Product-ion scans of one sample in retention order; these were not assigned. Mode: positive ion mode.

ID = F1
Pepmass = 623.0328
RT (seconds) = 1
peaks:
289.9422 / 46, 290.9282 / 50, 331.9532 / 98, 351.9585 / 95, 352.9454 / 43, 353.9558 / 52, 393.9695 / 182, 395.9671 / 45
413.9756 / 143, 415.9732 / 135, 455.9872 / 176, 457.9854 / 68, 475.9934 / 200, 477.9898 / 311, 478.9825 / 42, 540.0062 / 865
541.0076 / 121, 558.0159 / 308, 623.0327 / 999

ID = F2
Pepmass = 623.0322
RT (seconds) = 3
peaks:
287.9446 / 40, 289.9404 / 42, 291.9358 / 38, 331.9520 / 60, 351.9589 / 53, 393.9706 / 135, 413.9783 / 89, 415.9734 / 91
455.9857 / 141, 457.9808 / 43, 475.9930 / 188, 477.9901 / 292, 478.9785 / 42, 540.0054 / 890, 541.0098 / 56, 558.0145 / 226
623.0322 / 999

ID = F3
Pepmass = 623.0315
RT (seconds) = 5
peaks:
289.9417 / 60, 290.9251 / 40, 331.9549 / 77, 351.9591 / 63, 353.9559 / 42, 393.9718 / 179, 413.9757 / 123, 415.9733 / 118
455.9867 / 184, 457.9866 / 53, 475.9940 / 181, 477.9874 / 302, 478.9906 / 50, 540.0062 / 762, 541.0102 / 108, 558.0161 / 277
623.0316 / 999

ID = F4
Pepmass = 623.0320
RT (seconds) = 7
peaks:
289.9438 / 52, 331.9546 / 84, 351.9599 / 57, 353.9537 / 44, 393.9700 / 176, 413.9739 / 117, 415.9735 / 97, 455.9864 / 156
475.9928 / 179, 477.9875 / 315, 478.9864 / 35, 540.0057 / 778, 541.0109 / 68, 558.0167 / 251, 559.0213 / 42, 623.0320 / 999

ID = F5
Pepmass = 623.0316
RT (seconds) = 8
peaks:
287.9456 / 43, 331.9518 / 112, 333.9515 / 43, 351.9601 / 59, 352.9467 / 39, 353.9518 / 45, 393.9712 / 185, 413.9769 / 107
415.9704 / 123, 455.9865 / 147, 457.9818 / 71, 475.9919 / 164, 477.9877 / 324, 540.0057 / 915, 541.0063 / 85, 558.0152 / 266
559.0116 / 47, 623.0315 / 999

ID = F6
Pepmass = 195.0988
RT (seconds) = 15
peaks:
72.0828 / 38, 91.0550 / 82, 93.0222 / 44, 94.0626 / 55, 95.0210 / 34, 95.0862 / 33, 96.0664 / 78, 105.0361 / 87
105.0691 / 30, 106.0327 / 31, 108.0435 / 37, 108.0799 / 44, 109.0733 / 34, 111.0911 / 874, 117.0571 / 37, 121.0648 / 31
124.0399 / 152, 124.0838 / 31, 125.1061 / 829, 126.1140 / 999, 127.0976 / 84, 127.1185 / 150, 135.0445 / 43, 138.0638 / 38
149.0591 / 109, 154.0637 / 46, 155.0721 / 102, 157.0094 / 31

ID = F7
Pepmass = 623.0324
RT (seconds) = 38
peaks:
269.9353 / 45, 331.9565 / 93, 351.9611 / 51, 393.9696 / 192, 395.9712 / 40, 413.9750 / 126, 415.9716 / 147, 455.9845 / 145
475.9944 / 199, 477.9896 / 316, 540.0052 / 784, 541.0103 / 104, 558.0153 / 233, 623.0327 / 999

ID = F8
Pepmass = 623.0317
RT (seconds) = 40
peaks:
269.9382 / 49, 289.9422 / 64, 331.9531 / 77, 351.9582 / 66, 393.9686 / 193, 413.9754 / 103, 415.9719 / 119, 455.9858 / 127
457.9843 / 47, 475.9919 / 181, 477.9882 / 333, 478.9841 / 40, 540.0059 / 905, 541.0109 / 96, 558.0168 / 282, 623.0329 / 999

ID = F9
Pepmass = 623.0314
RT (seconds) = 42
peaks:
289.9434 / 54, 291.9365 / 62, 331.9521 / 123, 351.9617 / 113, 353.9562 / 46, 393.9694 / 200, 413.9751 / 126, 415.9735 / 139
455.9875 / 176, 457.9802 / 64, 475.9933 / 212, 477.9888 / 396, 478.9842 / 52, 540.0059 / 903, 541.0104 / 85, 558.0179 / 310
623.0317 / 999

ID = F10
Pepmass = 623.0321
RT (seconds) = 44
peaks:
289.9441 / 71, 309.9474 / 36, 331.9551 / 92, 351.9554 / 54, 353.9544 / 48, 373.9639 / 66, 393.9693 / 191, 413.9762 / 114
415.9739 / 109, 455.9873 / 160, 457.9838 / 48, 475.9947 / 215, 477.9878 / 318, 540.0076 / 795, 541.0050 / 92, 558.0172 / 257
623.0323 / 999

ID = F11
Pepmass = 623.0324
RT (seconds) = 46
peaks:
125.9900 / 45, 269.9374 / 42, 287.9482 / 41, 289.9425 / 60, 291.9426 / 49, 331.9523 / 99, 351.9596 / 80, 373.9611 / 43
393.9710 / 186, 413.9749 / 135, 415.9738 / 109, 455.9886 / 189, 457.9783 / 60, 475.9948 / 203, 477.9893 / 343, 540.0046 / 899
541.0064 / 108, 558.0162 / 299, 623.0328 / 999

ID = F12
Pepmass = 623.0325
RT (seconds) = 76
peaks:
289.9436 / 41, 331.9534 / 74, 351.9627 / 81, 353.9571 / 42, 393.9716 / 170, 413.2652 / 41, 413.9784 / 109, 415.9738 / 126
455.9864 / 151, 475.9936 / 197, 477.9890 / 312, 540.0052 / 778, 541.0090 / 94, 558.0173 / 218, 623.0325 / 999

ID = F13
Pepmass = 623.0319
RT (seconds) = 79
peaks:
269.9348 / 44, 289.9449 / 47, 331.9550 / 73, 333.9471 / 39, 351.9597 / 54, 393.9696 / 150, 413.2671 / 40, 413.9753 / 105
415.9723 / 109, 455.9879 / 138, 475.9938 / 158, 477.9894 / 276, 478.9855 / 39, 540.0052 / 791, 541.0075 / 101, 558.0153 / 240
623.0323 / 999

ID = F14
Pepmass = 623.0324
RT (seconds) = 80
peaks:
269.9363 / 48, 331.9506 / 59, 351.9623 / 64, 393.9703 / 140, 413.9783 / 89, 415.9711 / 99, 455.9865 / 186, 457.9859 / 33
475.9936 / 191, 477.9875 / 305, 478.9876 / 33, 540.0061 / 745, 541.0087 / 93, 558.0195 / 249, 559.0176 / 35, 623.0325 / 999

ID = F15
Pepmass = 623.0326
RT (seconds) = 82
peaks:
287.9482 / 45, 289.9413 / 64, 331.9549 / 91, 351.9604 / 52, 353.9575 / 37, 393.9705 / 164, 413.9760 / 112, 415.9729 / 98
455.9860 / 111, 457.9856 / 54, 475.9920 / 151, 477.9884 / 393, 540.0056 / 769, 541.0071 / 115, 558.0162 / 272, 623.0341 / 999

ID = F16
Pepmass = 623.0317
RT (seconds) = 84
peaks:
125.9921 / 39, 289.9446 / 41, 331.9529 / 78, 351.9604 / 76, 353.9507 / 49, 393.9707 / 230, 395.9680 / 43, 413.9766 / 128
415.9715 / 103, 455.9862 / 185, 457.9789 / 53, 475.9906 / 156, 477.9896 / 302, 478.9901 / 67, 540.0056 / 954, 541.0061 / 104
558.0154 / 310, 623.0330 / 999

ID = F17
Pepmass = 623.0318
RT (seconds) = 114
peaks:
289.9454 / 42, 291.9376 / 35, 331.9548 / 55, 333.9472 / 45, 351.9599 / 79, 393.9687 / 173, 413.9776 / 109, 415.9734 / 110
455.9875 / 132, 457.9853 / 41, 475.9951 / 179, 477.9894 / 269, 478.9818 / 33, 540.0055 / 789, 541.0095 / 106, 558.0164 / 275
623.0314 / 999

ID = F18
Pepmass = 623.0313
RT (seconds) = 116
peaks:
289.9415 / 44, 291.9408 / 38, 331.9549 / 65, 351.9590 / 67, 352.9421 / 36, 393.9727 / 159, 395.9641 / 44, 413.9767 / 77
415.9707 / 102, 455.9858 / 132, 475.9941 / 201, 477.9883 / 277, 540.0058 / 795, 541.0079 / 88, 558.0150 / 319, 559.0170 / 41
623.0322 / 999

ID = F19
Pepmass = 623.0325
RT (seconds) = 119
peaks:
287.9477 / 56, 289.9470 / 46, 291.9369 / 56, 329.9560 / 41, 331.9543 / 107, 351.9583 / 79, 353.9563 / 48, 393.9695 / 208
413.9780 / 111, 415.9708 / 132, 455.9870 / 164, 457.9830 / 73, 475.9937 / 193, 477.9890 / 368, 478.9907 / 43, 540.0054 / 869
541.0087 / 131, 558.0150 / 305, 623.0328 / 999

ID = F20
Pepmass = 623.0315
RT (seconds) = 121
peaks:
289.9392 / 45, 290.9294 / 45, 291.9392 / 46, 329.9596 / 37, 331.9542 / 79, 351.9604 / 58, 393.9713 / 171, 413.9766 / 131
415.9705 / 91, 455.9878 / 116, 457.9862 / 57, 475.9961 / 174, 477.9897 / 340, 540.0064 / 791, 541.0071 / 99, 558.0179 / 268
623.0317 / 999

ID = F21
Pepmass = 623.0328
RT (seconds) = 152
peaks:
125.9914 / 50, 289.9413 / 57, 290.9245 / 41, 291.9363 / 41, 331.9552 / 74, 351.9610 / 57, 353.9547 / 41, 391.9778 / 43
393.9698 / 178, 395.9660 / 46, 413.9738 / 114, 415.9708 / 104, 455.9863 / 194, 457.9799 / 55, 475.9961 / 196, 477.9900 / 268
478.9720 / 43, 540.0057 / 815, 541.0100 / 111, 558.0153 / 362, 623.0320 / 999

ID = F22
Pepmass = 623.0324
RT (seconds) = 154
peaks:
267.9405 / 41, 289.9425 / 47, 331.9545 / 85, 351.9628 / 57, 353.9545 / 40, 393.9695 / 153, 395.9629 / 41, 413.9773 / 126
415.9703 / 105, 455.9878 / 127, 457.9854 / 53, 475.9948 / 156, 477.9889 / 351, 478.9906 / 46, 540.0058 / 864, 541.0114 / 86
558.0156 / 248, 623.0317 / 999

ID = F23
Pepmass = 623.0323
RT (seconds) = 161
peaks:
289.9427 / 59, 331.9566 / 61, 349.9676 / 35, 351.9589 / 65, 352.9436 / 39, 393.9684 / 155, 413.9762 / 89, 415.9702 / 78
455.9879 / 147, 457.9809 / 39, 475.9913 / 205, 477.9894 / 247, 540.0067 / 757, 541.0121 / 79, 558.0150 / 251, 623.0320 / 999

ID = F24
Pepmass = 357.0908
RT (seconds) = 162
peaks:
151.0175 / 23, 192.0475 / 38, 217.0422 / 999, 218.0437 / 119, 219.0518 / 53, 233.0377 / 283, 234.0401 / 32, 247.0568 / 38
329.0987 / 31, 357.0919 / 136

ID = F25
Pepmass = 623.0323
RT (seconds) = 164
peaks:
289.9449 / 40, 290.9283 / 55, 331.9511 / 68, 341.0385 / 37, 351.9611 / 69, 393.9711 / 161, 413.9775 / 114, 415.9724 / 153
455.9828 / 122, 457.9850 / 51, 475.9934 / 174, 477.9922 / 259, 540.0056 / 752, 541.0079 / 70, 558.0157 / 233, 623.0316 / 999

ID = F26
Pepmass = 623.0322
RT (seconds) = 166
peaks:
230.0788 / 42, 269.9380 / 39, 290.9273 / 54, 331.9520 / 107, 341.0459 / 41, 349.9659 / 43, 351.9600 / 72, 353.9598 / 38
373.9630 / 43, 393.9702 / 166, 395.9632 / 43, 413.9776 / 88, 415.9743 / 119, 455.9888 / 147, 457.9816 / 70, 475.9910 / 174
476.9962 / 43, 477.9891 / 314, 478.9876 / 40, 540.0054 / 781, 541.0153 / 64, 558.0173 / 281, 623.0317 / 999

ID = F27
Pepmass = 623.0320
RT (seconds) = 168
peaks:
125.9922 / 47, 209.0801 / 39, 269.9355 / 40, 289.9446 / 56, 331.9561 / 89, 341.0432 / 120, 351.9597 / 52, 353.9554 / 59
393.9702 / 168, 413.9762 / 82, 415.9705 / 128, 455.9888 / 128, 475.9933 / 168, 477.9900 / 248, 478.9876 / 38, 540.0057 / 797
541.0082 / 73, 558.0165 / 253, 559.0236 / 54, 623.0330 / 999

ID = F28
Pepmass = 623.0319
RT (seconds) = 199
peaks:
193.0852 / 48, 209.0791 / 41, 287.9478 / 44, 289.9409 / 49, 290.9260 / 37, 291.9392 / 45, 323.1468 / 38, 329.9598 / 37
331.9526 / 57, 333.9442 / 38, 351.9591 / 51, 393.9692 / 126, 413.9763 / 154, 415.9703 / 149, 455.9838 / 132, 457.9841 / 38
475.9927 / 170, 477.9888 / 271, 478.9860 / 56, 540.0051 / 809, 541.0122 / 91, 558.0159 / 266, 623.0323 / 999

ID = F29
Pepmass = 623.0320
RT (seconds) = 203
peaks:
209.0767 / 34, 289.9429 / 51, 291.9392 / 43, 329.9610 / 37, 331.9554 / 98, 351.9614 / 57, 353.9534 / 42, 393.9694 / 126
413.9751 / 88, 415.9726 / 75, 416.9586 / 35, 455.9867 / 158, 475.9923 / 155, 477.9893 / 306, 540.0056 / 762, 541.0103 / 89
558.0169 / 228, 623.0319 / 999

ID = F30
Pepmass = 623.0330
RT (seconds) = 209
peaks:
120.0801 / 134, 289.9430 / 63, 311.1400 / 148, 312.1466 / 38, 331.9550 / 122, 351.9642 / 51, 393.9691 / 177, 413.9766 / 101
415.9725 / 93, 455.9850 / 136, 457.9828 / 60, 475.9942 / 167, 477.9865 / 313, 478.9937 / 42, 540.0060 / 822, 541.0056 / 77
558.0171 / 273, 623.0334 / 999

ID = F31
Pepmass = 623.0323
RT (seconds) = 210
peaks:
289.9398 / 43, 290.9247 / 37, 291.9381 / 37, 331.9532 / 90, 333.9517 / 39, 351.9555 / 71, 393.9710 / 146, 413.9757 / 85
415.9715 / 117, 416.9670 / 37, 455.9873 / 128, 475.9934 / 149, 477.9887 / 301, 478.9894 / 39, 540.0063 / 858, 541.0102 / 95
558.0172 / 273, 623.0333 / 999

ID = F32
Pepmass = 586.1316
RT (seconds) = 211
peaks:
97.0645 / 24, 124.0387 / 487, 125.0585 / 145, 136.0605 / 21, 146.0596 / 235, 147.0666 / 70, 192.0468 / 20, 194.0628 / 56
220.0968 / 22, 229.0608 / 27, 230.0681 / 86, 237.1086 / 21, 248.0911 / 999, 249.0944 / 139, 264.0869 / 41, 277.0648 / 51
295.1507 / 35, 586.1339 / 66

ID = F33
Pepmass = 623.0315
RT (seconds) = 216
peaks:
289.9435 / 56, 331.9535 / 76, 351.9561 / 72, 393.9705 / 198, 413.9756 / 122, 415.9706 / 114, 455.9888 / 119, 457.9816 / 50
475.9948 / 154, 477.9886 / 330, 540.0060 / 885, 541.0107 / 112, 558.0152 / 332, 623.0322 / 999

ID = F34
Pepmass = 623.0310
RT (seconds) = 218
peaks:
123.0425 / 47, 123.0806 / 40, 137.0580 / 55, 181.0814 / 48, 197.0776 / 41, 207.0653 / 652, 208.0683 / 77, 209.0771 / 59
211.0977 / 35, 237.0766 / 211, 269.9367 / 34, 290.9277 / 40, 311.1493 / 34, 331.9538 / 59, 341.1570 / 38, 345.1543 / 35
347.1514 / 42, 349.2027 / 39, 351.9612 / 57, 393.9702 / 123, 413.9743 / 84, 415.9697 / 101, 455.9879 / 125, 457.9884 / 58
475.9943 / 166, 477.9919 / 245, 478.9882 / 47, 540.0063 / 729, 541.0052 / 87, 558.0134 / 257, 623.0314 / 999

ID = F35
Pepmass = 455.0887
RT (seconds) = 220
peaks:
97.0648 / 29, 99.0451 / 31, 107.0208 / 40, 133.0249 / 190, 134.0331 / 245, 135.0343 / 32, 137.0582 / 32, 146.0580 / 53
153.0364 / 450, 154.0384 / 105, 163.0715 / 27, 174.0497 / 26, 181.0869 / 50, 183.0649 / 28, 192.0120 / 28, 195.0956 / 56
197.0797 / 51, 207.0637 / 78, 208.0955 / 54, 209.0777 / 78, 234.0391 / 61, 237.0758 / 115, 239.0883 / 26, 247.0689 / 999
248.0711 / 167, 251.1251 / 30, 267.1196 / 63, 295.1553 / 25, 310.1468 / 27, 325.1623 / 29, 334.0834 / 133, 335.0867 / 52
349.1064 / 239, 350.1086 / 56, 452.1702 / 34, 453.2201 / 45

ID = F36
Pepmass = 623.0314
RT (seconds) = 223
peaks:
123.0401 / 41, 261.1117 / 46, 290.9265 / 56, 321.1668 / 46, 329.1567 / 68, 331.9539 / 95, 351.9583 / 67, 352.9450 / 39
353.9543 / 47, 393.9689 / 162, 413.9769 / 100, 415.9713 / 82, 455.9873 / 158, 475.9942 / 176, 477.9913 / 258, 478.9860 / 43
540.0055 / 826, 541.0076 / 118, 558.0155 / 268, 623.0314 / 999

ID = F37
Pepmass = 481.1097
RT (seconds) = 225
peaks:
118.0637 / 56, 139.0492 / 22, 146.0598 / 484, 147.0642 / 68, 149.0063 / 35, 153.0354 / 69, 158.0598 / 27, 174.0557 / 30
190.0310 / 27, 192.0474 / 201, 193.0524 / 25, 200.0572 / 22, 201.0301 / 40, 201.0655 / 35, 208.0437 / 21, 215.0461 / 77
216.0497 / 20, 218.0274 / 69, 229.0597 / 197, 230.0685 / 999, 231.0718 / 124, 232.0743 / 21, 243.0779 / 50, 246.0639 / 24
247.0551 / 46, 261.0350 / 47, 275.0482 / 24, 277.0641 / 281, 278.0674 / 50, 311.0699 / 26, 329.0810 / 31

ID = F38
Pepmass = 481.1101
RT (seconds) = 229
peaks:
118.0655 / 64, 146.0594 / 632, 147.0647 / 62, 153.0363 / 52, 158.0608 / 37, 192.0477 / 190, 193.0508 / 38, 201.0647 / 51
215.0463 / 70, 216.0503 / 24, 217.0584 / 21, 218.0271 / 27, 225.1120 / 20, 229.0605 / 241, 230.0681 / 999, 231.0701 / 152
233.0369 / 23, 240.0544 / 21, 243.0775 / 46, 247.0542 / 27, 261.0323 / 93, 262.0371 / 20, 267.0765 / 21, 275.0473 / 24
277.0643 / 216, 278.0677 / 47, 311.0695 / 25, 340.1044 / 25

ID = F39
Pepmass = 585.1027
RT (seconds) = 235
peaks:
118.0648 / 40, 123.0406 / 32, 146.0597 / 999, 147.0620 / 117, 153.0378 / 29, 179.0673 / 34, 181.0816 / 34, 192.0482 / 107
193.0508 / 49, 193.0819 / 30, 209.0787 / 34, 214.0529 / 46, 215.0774 / 29, 220.0409 / 41, 223.0948 / 34, 226.0522 / 31
229.0587 / 71, 230.0679 / 582, 231.0730 / 99, 232.0650 / 50, 237.1091 / 41, 243.0788 / 38, 244.0654 / 27, 256.0834 / 43
265.0638 / 80, 267.1206 / 32, 277.0646 / 226, 278.0676 / 50, 295.1523 / 34, 311.1486 / 34, 426.0850 / 58, 473.0883 / 35
490.1106 / 288, 491.1131 / 93, 492.1080 / 34, 508.1256 / 36

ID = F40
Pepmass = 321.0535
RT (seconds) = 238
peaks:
103.0531 / 22, 109.0638 / 24, 123.0811 / 26, 144.0423 / 20, 146.0580 / 25, 147.0701 / 21, 159.0442 / 288, 160.0452 / 59
173.0667 / 30, 177.0543 / 261, 195.0655 / 54, 207.0653 / 999, 208.0666 / 165, 263.1184 / 43, 275.1284 / 25, 291.0612 / 20
291.1145 / 65, 319.1879 / 22

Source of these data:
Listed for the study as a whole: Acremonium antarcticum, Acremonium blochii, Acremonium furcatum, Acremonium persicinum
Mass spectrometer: impact HD
Study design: Fungal isolates from a culture collection were grown on a Cheerios-based medium and profiled by LC-MS/MS for molecular networking. The runs include many fungal isolates, medium-only Cheerios controls, blanks and pooled QC.
Preparation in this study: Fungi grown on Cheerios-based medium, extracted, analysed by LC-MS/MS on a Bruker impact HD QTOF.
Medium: Cheerios-based medium
Method: LC-MS/MS, Bruker impact HD
Dataset: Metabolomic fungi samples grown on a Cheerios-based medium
